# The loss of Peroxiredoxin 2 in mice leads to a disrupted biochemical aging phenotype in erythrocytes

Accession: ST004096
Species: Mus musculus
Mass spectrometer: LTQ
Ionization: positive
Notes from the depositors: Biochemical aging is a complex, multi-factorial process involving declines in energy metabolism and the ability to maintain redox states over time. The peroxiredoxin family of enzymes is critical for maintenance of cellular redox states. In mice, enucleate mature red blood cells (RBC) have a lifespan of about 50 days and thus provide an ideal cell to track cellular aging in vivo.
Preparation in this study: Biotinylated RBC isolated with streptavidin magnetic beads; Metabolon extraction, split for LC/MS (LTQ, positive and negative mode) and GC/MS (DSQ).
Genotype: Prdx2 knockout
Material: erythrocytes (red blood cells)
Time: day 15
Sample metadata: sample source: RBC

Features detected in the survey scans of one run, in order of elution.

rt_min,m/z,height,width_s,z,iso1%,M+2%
6.07,265.1,9.2e3,3,-,-,-
6.07,116.2,7.7e3,4,-,-,-
6.07,695.0,7.2e3,3,-,-,-
6.07,657.3,7.1e3,3,-,-,-
6.08,798.2,2.6e4,2,-,-,-
6.08,133.1,2.3e4,3,-,-,-
6.08,312.2,1.6e4,2,-,-,-
6.08,366.6,1.5e4,2,-,-,-
6.08,388.4,1.2e4,5,-,-,-
6.08,351.1,9.5e3,3,-,-,-
6.08,835.3,3.0e4,4,-,-,-
6.08,876.7,2.7e4,5,-,-,-
6.08,367.3,2.3e4,15,-,-,-
6.08,782.4,1.7e4,4,-,-,-
6.08,344.1,1.7e4,4,-,-,-
6.08,333.1,1.7e4,3,-,-,-
6.08,227.2,1.4e4,5,-,-,-
6.08,847.2,1.4e4,5,-,-,-
6.08,231.2,1.3e4,6,-,-,-
6.08,695.9,1.0e4,6,-,-,-
6.08,852.3,9.8e3,3,-,-,-
6.08,903.0,8.2e3,3,-,-,-
6.09,831.8,4.2e4,5,1,56,-
6.09,701.2,3.0e4,4,-,-,-
6.09,326.4,2.0e4,3,-,-,-
6.09,304.1,2.0e4,3,-,-,-
6.09,537.2,1.5e4,3,-,-,-
6.09,478.1,1.5e4,3,-,-,-
6.09,315.0,1.4e4,3,-,-,-
6.09,436.6,1.1e4,4,-,-,-
6.09,138.2,8.5e3,4,-,-,-
6.10,432.4,4.2e4,3,-,-,-
6.10,129.1,3.3e4,10,-,-,-
6.10,897.8,2.5e4,3,-,-,-
6.10,403.3,2.2e4,6,-,-,-
6.10,470.3,2.2e4,5,-,-,-
6.10,230.2,2.1e4,12,-,-,-
6.10,389.4,1.8e4,6,-,-,-
6.10,452.5,1.8e4,4,-,-,-
6.10,303.2,1.7e4,2,-,-,-
6.10,517.2,1.7e4,2,-,-,-
6.10,894.5,1.5e4,4,-,-,-
6.10,766.6,1.5e4,7,-,-,-
6.10,379.2,1.3e4,4,-,-,-
6.10,923.5,1.2e4,4,-,-,-
6.10,706.9,1.0e4,3,-,-,-
6.10,144.2,9.3e3,7,-,-,-
6.10,833.7,7.0e4,2,1,79,-
6.10,818.5,6.9e4,2,-,-,-
6.10,174.3,6.0e4,2,-,-,-
6.10,424.6,4.7e4,4,-,-,-
6.10,426.6,4.4e4,3,-,-,-
6.10,817.6,4.4e4,2,-,-,-
6.10,468.0,4.2e4,2,-,-,-
6.10,160.4,4.2e4,3,-,-,-
6.10,842.7,2.8e4,3,-,-,-
6.10,840.2,2.4e4,4,1,86,-
6.10,851.2,2.3e4,2,-,-,-
6.10,691.4,2.2e4,4,-,-,-
6.10,320.7,2.1e4,3,-,-,-
6.10,688.3,1.9e4,13,-,-,-
6.10,689.6,1.7e4,7,-,-,-
6.10,672.6,1.7e4,5,-,-,-
6.10,777.5,1.7e4,2,-,-,-
6.10,340.9,1.6e4,2,-,-,-
6.10,863.1,1.4e4,4,-,-,-
6.10,552.0,1.2e4,2,-,-,-
6.10,662.8,1.2e4,3,-,-,-
6.11,208.0,6.9e4,4,-,-,-
6.11,328.8,6.7e4,13,-,-,-
6.11,807.5,5.6e4,2,-,-,-
6.11,843.3,5.1e4,3,1,79,-
6.11,431.3,4.4e4,3,-,-,-
6.11,216.2,2.5e4,6,-,-,-
6.11,852.0,2.0e4,3,-,-,-
6.11,505.2,1.9e4,3,-,-,-
6.11,416.4,1.7e4,3,-,-,-
6.11,613.9,1.7e4,6,-,-,-
6.11,723.2,1.6e4,4,-,-,-
6.11,475.3,1.4e4,4,-,-,-
6.11,369.2,1.4e4,7,-,-,-
6.11,628.3,1.3e4,3,-,-,-
6.11,584.0,1.3e4,4,-,-,-
6.11,474.2,1.1e4,6,-,-,-
6.11,575.3,9.5e3,5,-,-,-
6.11,444.0,7.6e3,5,-,-,-
6.11,707.6,7.3e3,3,-,-,-
6.12,329.9,6.1e4,13,-,-,-
6.12,825.1,6.1e4,2,1,65,-
6.12,830.9,4.0e4,8,-,-,-
6.12,896.4,3.5e4,6,-,-,-
6.12,490.0,2.7e4,4,-,-,-
6.12,427.7,2.7e4,2,-,-,-
6.12,334.0,2.6e4,4,-,-,-
6.12,770.1,2.4e4,2,-,-,-
6.12,895.4,2.1e4,2,-,-,-
6.12,491.2,1.9e4,4,-,-,-
6.12,608.1,1.9e4,4,-,-,-
6.12,449.3,1.8e4,4,-,-,-
6.12,347.2,1.8e4,13,-,-,-
